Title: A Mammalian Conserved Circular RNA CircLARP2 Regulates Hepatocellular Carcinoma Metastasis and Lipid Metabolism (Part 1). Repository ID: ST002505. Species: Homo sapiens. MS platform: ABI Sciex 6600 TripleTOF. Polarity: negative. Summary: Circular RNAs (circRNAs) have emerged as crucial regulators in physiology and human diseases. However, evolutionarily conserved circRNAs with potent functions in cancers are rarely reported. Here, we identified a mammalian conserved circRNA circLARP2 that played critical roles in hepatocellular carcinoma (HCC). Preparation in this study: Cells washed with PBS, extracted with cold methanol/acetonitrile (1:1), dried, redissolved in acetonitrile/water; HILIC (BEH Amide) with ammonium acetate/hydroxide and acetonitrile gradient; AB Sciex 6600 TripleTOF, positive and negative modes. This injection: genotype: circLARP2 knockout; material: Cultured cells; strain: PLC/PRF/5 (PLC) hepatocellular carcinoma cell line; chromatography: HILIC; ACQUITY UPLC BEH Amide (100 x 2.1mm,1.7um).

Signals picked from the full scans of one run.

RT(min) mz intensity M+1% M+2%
13.70 881.6883 1.3e5 - -
13.70 836.6260 1.1e5 - -
13.70 934.6979 1.0e5 - -
13.70 721.6143 9.9e4 - -
13.72 231.9322 7.8e5 - -
13.72 1223.8400 4.0e5 72 25
13.72 1222.7080 2.5e5 79 -
13.72 1050.6663 2.2e5 57 -
13.72 1177.8338 2.1e5 65 -
13.72 787.6729 1.9e5 56 -
13.72 668.6199 1.8e5 - -
13.72 829.6561 1.6e5 - -
13.72 377.2741 1.6e5 - -
13.72 1731.3457 1.6e5 61 -
13.72 1238.6751 1.2e5 - -
13.72 1191.7868 1.1e5 75 -
13.72 1144.6916 1.1e5 - -
13.72 714.6284 1.0e5 - -
13.72 491.3614 9.3e4 - -
13.72 816.6532 9.1e4 - -
13.72 233.9310 8.9e4 - -
13.74 1040.7265 8.0e5 67 24
13.74 982.6770 7.7e5 66 21
13.74 1102.7026 7.5e5 64 28
13.74 1148.7039 6.6e5 56 23
13.74 1035.7349 5.7e5 73 30
13.74 1170.6876 4.2e5 82 -
13.74 1076.7050 3.7e5 72 59
13.74 293.1768 3.2e5 - -
13.74 1108.7119 2.1e5 - -
13.74 1062.7713 2.0e5 38 -
13.74 1216.6895 1.7e5 54 -
13.74 1015.6698 1.4e5 - -
13.74 1117.6612 1.2e5 - -
13.74 1022.6912 1.1e5 - -
13.74 905.6646 9.6e4 - -
13.74 232.9322 9.6e4 - -
13.75 953.6983 1.0e6 66 19
13.75 825.6892 1.0e6 53 12
13.75 862.6576 7.2e5 49 -
13.75 680.6137 6.5e5 - -
13.75 633.6044 3.7e5 - -
13.75 759.6098 3.2e5 38 -
13.77 641.5383 9.5e5 42 14
13.77 854.6685 5.2e5 53 -
13.77 1194.8150 3.1e5 89 -
13.77 732.5932 2.0e5 46 -
13.79 859.2036 3.1e5 - -
13.79 964.7049 2.5e5 63 -
13.81 1729.3830 4.0e5 94 54
13.81 872.6392 2.9e5 54 -
13.82 1456.2347 5.7e5 82 47
13.82 1182.8122 5.4e5 83 41
13.82 1700.4050 4.0e5 106 66
13.82 1754.4148 3.1e5 138 -
13.82 1703.3738 2.2e5 111 87
13.84 1745.3857 3.0e5 56 -
13.84 1664.3615 2.4e5 - -
13.84 1597.3065 2.4e5 106 -
13.84 215.0507 1.3e5 - -
13.86 860.1582 9.2e5 47 17
13.86 859.2543 6.8e5 46 -
13.86 1674.8888 4.9e5 74 -
13.86 301.9315 2.2e5 - -
13.86 945.6640 1.6e5 - -
13.86 903.7191 1.4e5 - -
13.86 860.2021 1.3e5 - -
13.87 874.6368 2.9e5 68 -
13.87 938.6881 2.4e5 65 -
13.89 973.6763 3.4e5 64 -
13.89 667.5549 2.9e5 56 -
13.89 1482.2473 2.4e5 121 53
13.89 1665.3625 1.5e5 - -
13.89 1045.7690 1.2e5 - -
13.91 876.6863 6.0e5 66 -
13.91 827.6856 3.1e5 - -
13.91 693.5702 2.3e5 - -
13.91 1004.6203 2.3e5 78 -
13.91 824.6234 1.0e5 - -
13.93 728.6442 5.7e5 43 -
13.93 943.6585 4.2e5 82 -
13.93 912.6691 1.3e5 - -
13.95 872.6856 9.5e5 52 20
13.95 832.6106 2.5e5 - -
13.95 634.6159 2.2e5 35 -
13.95 1041.6598 1.4e5 81 -
13.95 728.5630 1.1e5 - -
13.95 377.2741 9.9e4 - -
13.96 1057.6406 7.2e5 57 18
13.96 784.6261 6.3e5 48 -
13.96 898.6943 3.3e5 - -
13.96 1011.6423 2.7e5 80 30
13.96 957.6639 1.1e5 - -
13.96 1148.8084 1.1e5 59 -
13.98 1063.6569 8.4e5 64 20
13.98 1194.8150 6.3e5 82 28
13.98 917.6529 5.7e5 55 46
13.98 985.6406 2.9e5 57 51
13.98 1193.6187 1.8e5 64 -
13.98 834.6613 1.7e5 47 -
13.98 1053.6277 1.6e5 45 -
13.98 1079.6336 1.4e5 105 -
13.98 1262.8017 1.1e5 117 -
13.98 788.5458 1.1e5 - -
13.98 747.5674 1.0e5 - -
13.98 670.5943 9.6e4 - -
14.00 654.6067 9.2e5 46 10
14.00 1131.6461 3.7e5 51 -
14.00 1125.6271 3.0e5 69 -
14.00 983.6783 1.3e5 - -
14.00 1199.6309 1.3e5 45 -
14.00 608.6002 1.3e5 - -
14.00 778.6152 1.2e5 - -
14.00 833.6164 1.2e5 - -
14.00 920.6546 1.1e5 - -
14.00 1021.6889 1.1e5 - -
14.00 230.9563 1.1e5 - -
14.00 1057.7475 1.0e5 80 -
14.00 1147.6246 8.9e4 - -
14.01 624.5953 2.4e5 - -
14.01 1046.7799 1.7e5 72 -
14.01 954.7024 1.7e5 - -
14.01 1002.7550 1.2e5 - -
14.01 372.9029 9.8e4 - -
14.01 1083.7695 9.7e4 - -
14.01 306.9199 9.4e4 - -
14.03 248.9614 7.8e5 - -
14.03 310.9322 6.0e5 - -
14.03 844.6906 4.9e5 - -
14.03 316.9490 4.9e5 - -
14.03 378.9198 4.5e5 - -
14.03 384.9369 2.5e5 - -
14.03 910.6954 1.1e5 - -
14.03 781.5100 1.1e5 - -
14.03 798.6881 9.8e4 - -
14.05 894.6247 4.2e5 44 -
14.05 1507.3188 3.2e5 110 76
14.05 831.6008 1.7e5 - -
14.05 952.7462 1.6e5 53 -
14.05 726.5431 1.3e5 - -
14.05 724.6487 1.2e5 - -
14.05 332.9232 9.9e4 - -
14.05 264.9352 9.4e4 - -
14.07 1032.7605 1.2e6 63 -
14.07 736.6491 1.1e6 55 16
14.07 242.9442 1.0e6 - -
14.07 806.6003 6.6e5 69 -
14.07 1330.2181 5.3e5 85 67
14.07 774.5306 5.1e5 48 -
14.07 771.6442 4.7e5 40 -
14.07 986.7543 4.4e5 - -
14.07 304.9151 4.2e5 - -
14.07 791.5406 4.2e5 65 -
14.07 828.5985 2.9e5 50 -
14.07 1100.7476 2.8e5 73 -
14.07 452.9247 1.5e5 - -
14.07 722.6340 1.4e5 - -
14.07 1575.3073 1.3e5 121 -
14.07 440.8903 1.3e5 - -
14.07 762.5832 1.2e5 - -
14.07 1035.7697 9.6e4 - -
14.07 988.7606 8.9e4 - -
14.08 974.7548 8.3e5 58 18
14.08 950.6956 6.5e5 56 -
14.08 1088.7488 6.4e5 65 -
14.08 731.6325 4.0e5 54 -
14.08 984.7476 3.6e5 70 -
14.08 876.6511 2.5e5 61 -
14.08 1408.2355 2.4e5 101 36
14.08 1156.7354 2.0e5 - -
14.08 288.9374 1.6e5 - -
14.08 294.9543 1.2e5 - -
14.08 1474.2592 1.1e5 - -
14.08 218.9826 1.0e5 - -
14.08 1348.1559 9.8e4 - -
14.10 836.7019 8.0e5 51 20
14.10 692.9651 5.0e5 44 -
14.10 1411.9104 4.7e5 86 41
14.10 692.2997 4.3e5 48 20
14.10 390.3757 3.3e5 31 -
14.10 868.6084 2.6e5 49 -
14.10 1479.8970 1.9e5 112 -
14.10 822.5806 1.9e5 61 -
14.10 734.6334 1.5e5 - -
14.10 1018.6832 1.4e5 - -
14.12 1314.2298 6.0e5 109 60
14.12 1010.7624 1.9e5 73 -
14.12 1305.2060 1.7e5 - -
14.14 1504.3166 5.4e5 106 75
14.14 364.3599 1.6e5 - -
14.14 765.5227 1.5e5 - -
14.14 796.6279 1.5e5 - -
14.14 1365.9043 1.1e5 - -
14.15 680.6233 1.0e6 48 -
14.15 878.6698 3.0e5 - -
14.15 918.6224 2.4e5 - -
14.15 301.9191 2.2e5 - -
14.15 700.5322 1.4e5 - -
14.15 946.6580 1.3e5 - -
14.15 221.1550 1.2e5 - -
14.17 1622.3782 8.3e5 91 67
14.17 986.6508 8.0e5 - -
14.17 1478.3004 6.6e5 98 62
14.17 780.5850 5.7e5 55 -
14.17 940.6525 5.2e5 52 -
14.17 748.5120 4.7e5 37 -
14.17 711.6364 3.9e5 - -
14.17 705.6182 3.6e5 56 -
14.17 770.6112 3.3e5 46 -
14.17 1288.2154 3.1e5 116 67
14.17 666.9264 3.0e5 54 -
14.17 666.2998 2.6e5 - -
14.17 301.9311 2.3e5 - -
14.17 1685.3950 2.2e5 132 93
14.17 858.1702 2.1e5 - -
14.17 916.6505 1.9e5 - -
14.17 790.6005 1.7e5 48 -
14.17 908.6593 1.2e5 - -
14.17 245.9843 1.2e5 - -
14.17 811.1154 1.0e5 - -
14.19 1736.3719 9.5e5 111 71
14.19 895.7022 5.8e5 53 28
14.19 857.1531 5.1e5 - -
14.19 856.2467 4.4e5 39 -
14.19 888.7278 3.3e5 - -
14.19 955.6076 3.0e5 82 -
14.19 1658.3546 2.4e5 100 86
14.19 392.3911 1.3e5 - -
14.19 742.5422 1.2e5 - -
14.19 220.1471 1.2e5 - -
14.20 900.7181 1.0e6 61 -
14.20 696.6158 2.3e5 - -
14.20 938.5998 2.2e5 - -
14.20 682.6331 2.1e5 - -
14.20 708.6114 1.9e5 - -
14.20 879.6735 1.6e5 - -
14.20 1728.3473 1.0e5 - -
14.20 735.6309 1.0e5 - -
14.20 311.0209 8.8e4 - -
14.22 993.6707 1.0e6 32 -
14.22 1673.3995 5.1e5 77 40
14.22 987.6533 3.8e5 35 28
14.22 970.6716 3.8e5 71 26
14.22 1008.6364 2.6e5 55 -
14.22 1054.6387 2.2e5 83 -
14.22 663.5377 2.1e5 55 -
14.22 672.6333 2.0e5 - -
14.22 948.7110 1.9e5 - -
14.22 978.7568 1.7e5 - -
14.22 654.6064 1.1e5 - -
14.22 232.9320 8.9e4 - -
14.24 914.6475 3.7e5 40 -
14.24 1060.6553 3.4e5 76 -
14.24 728.6434 2.1e5 59 -
14.24 1076.6208 1.9e5 - -
14.24 256.9560 1.7e5 - -
14.24 1740.3801 1.6e5 117 99
14.24 1122.6253 9.3e4 - -
14.25 801.6880 1.1e6 52 16
14.25 1100.7471 4.0e5 53 -
14.25 831.5992 1.4e5 - -
14.25 808.6050 1.1e5 - -
14.25 1168.7341 1.0e5 - -
14.27 710.6151 1.1e6 27 -
14.27 736.6495 7.4e5 54 -
14.27 997.6859 6.3e5 47 13
14.27 928.7021 6.1e5 - -
14.27 698.6331 5.4e5 44 12
14.27 774.5301 4.4e5 - -
14.27 851.6820 2.4e5 - -
14.27 991.6667 2.1e5 - -
14.27 1059.6581 1.6e5 - -
14.27 876.6752 1.6e5 61 -
14.29 898.6944 8.9e5 53 -
14.29 1340.2458 3.6e5 78 36
14.29 791.5396 2.6e5 48 -
14.29 1065.6736 2.4e5 50 -
14.29 1330.2174 2.3e5 62 55
14.29 692.9538 1.9e5 - -
14.29 692.2746 1.6e5 - -
14.29 996.6775 1.6e5 - -
14.29 828.5986 1.5e5 - -
14.29 966.6777 1.3e5 58 -
14.29 1510.3335 1.1e5 - -
14.29 722.6337 9.1e4 - -
14.31 1249.8562 6.0e5 74 31
14.31 686.5976 2.3e5 - -
14.31 1133.6604 1.1e5 - -
14.31 726.5446 1.1e5 - -
14.31 919.6690 1.1e5 64 -
14.31 1127.6442 9.2e4 - -
14.32 1203.8518 2.3e5 81 24
14.32 1317.8440 1.8e5 77 43
14.32 744.5585 1.6e5 - -
14.32 983.7344 1.1e5 - -
14.32 781.5109 8.9e4 - -
14.34 902.6885 5.4e5 54 22
14.34 230.9565 1.2e5 - -
14.36 1009.6882 6.0e5 62 20
14.36 814.6942 3.1e5 30 -
14.36 1071.6593 1.5e5 57 -
14.36 1139.6478 1.0e5 65 -
14.36 890.7041 9.6e4 62 -
14.38 960.7472 4.4e5 66 23
14.38 1077.6761 2.9e5 67 -
14.38 863.6798 1.7e5 58 49
14.38 1003.6704 1.6e5 66 -
14.38 1145.6637 1.5e5 57 -
14.38 931.6664 1.4e5 50 60
14.38 1054.7496 1.2e5 - -
14.38 999.6537 9.7e4 70 65
14.39 986.7597 6.2e5 62 23
14.39 696.6105 2.8e5 - -
14.39 660.6325 1.5e5 - -
14.41 1162.8252 1.7e5 69 32
14.43 1276.8188 3.5e5 80 28
14.43 1012.7782 3.0e5 67 27
14.43 1198.8035 1.2e5 71 62
14.43 1344.8066 1.2e5 85 36
14.43 968.6959 1.1e5 60 -
14.45 711.6292 8.9e5 45 11
14.45 762.6263 6.7e5 47 13
14.45 900.7093 4.5e5 - -
14.45 776.5472 3.6e5 46 -
14.45 808.6222 2.4e5 54 -
14.45 884.7242 1.7e5 - -
14.45 917.6645 1.2e5 - -
14.48 938.6958 4.7e5 54 -
14.48 824.7022 4.7e5 - -
14.48 738.6653 2.1e5 - -
14.48 984.6505 9.2e4 58 -
14.50 622.6171 8.7e5 45 11
14.50 942.6814 4.4e5 52 19
14.50 916.6640 2.2e5 - -
14.50 662.6132 1.8e5 - -
14.50 950.7269 1.2e5 64 -
14.50 782.6026 1.0e5 64 -
14.50 1078.6570 9.7e4 71 -
14.52 926.6952 7.3e5 - -
14.52 812.7020 6.6e5 61 -
14.52 736.6114 4.9e5 42 -
14.52 924.7158 2.0e5 65 -
14.52 750.5294 1.8e5 43 -
14.54 994.6837 2.3e5 - -
14.54 990.7217 1.2e5 62 -
14.54 739.6689 1.1e5 - -
14.54 840.6526 8.9e4 76 -
14.56 774.6266 3.7e5 43 -
14.56 788.5473 2.2e5 48 18
14.56 636.5970 1.0e5 39 -
14.56 896.7234 9.8e4 - -
14.57 660.6333 6.2e5 50 13
14.57 723.6295 5.0e5 47 -
14.57 820.6152 8.8e4 73 -
14.59 810.6426 5.2e5 44 -
14.59 702.6213 5.2e5 54 42
14.59 729.6399 2.0e5 40 -
14.59 780.6369 1.7e5 43 -
14.61 666.6435 6.7e5 45 -
14.61 814.6372 3.0e5 45 -
14.61 758.6101 1.7e5 59 -
14.61 720.6563 1.3e5 56 27
14.61 878.6300 1.1e5 61 -
14.61 836.6583 8.8e4 56 -
14.63 920.6008 1.2e5 57 -
14.63 769.5110 1.2e5 - -
14.65 762.5303 5.3e5 57 12
14.65 852.6137 3.6e5 46 -
14.65 779.5395 2.0e5 63 -
14.65 816.5997 1.3e5 - -
14.65 887.6944 1.3e5 - -
14.66 824.7020 7.4e5 56 16
14.66 938.6954 6.3e5 61 -
14.66 860.6784 5.8e5 47 45
14.66 794.6005 4.8e5 53 22
14.66 724.6501 4.3e5 53 12
14.66 1316.2464 2.5e5 92 -
14.66 1306.2179 2.3e5 81 75
14.66 1006.6829 2.1e5 67 24
14.66 719.6344 1.9e5 - -
14.66 902.7356 1.2e5 71 -
14.66 812.6520 1.0e5 - -
14.68 664.6281 7.7e5 45 -
14.68 662.6124 4.1e5 45 -
14.68 844.6841 2.5e5 75 24
14.68 1130.7350 1.2e5 76 -
14.68 714.5447 1.2e5 54 93
14.68 680.2882 1.2e5 - -
14.68 1198.7212 1.1e5 83 -
14.70 1114.7647 1.1e6 69 25
14.70 710.6334 6.7e5 61 -
14.70 1182.7518 4.1e5 71 35
14.70 1036.7478 3.3e5 70 54
14.70 700.6031 2.3e5 47 42
14.70 696.6470 1.8e5 - -
14.70 1250.7395 1.6e5 76 29
14.70 882.7000 1.4e5 62 -
14.70 1104.7378 1.2e5 93 54
14.70 1068.7588 1.2e5 59 -
14.70 1176.7361 1.0e5 53 -
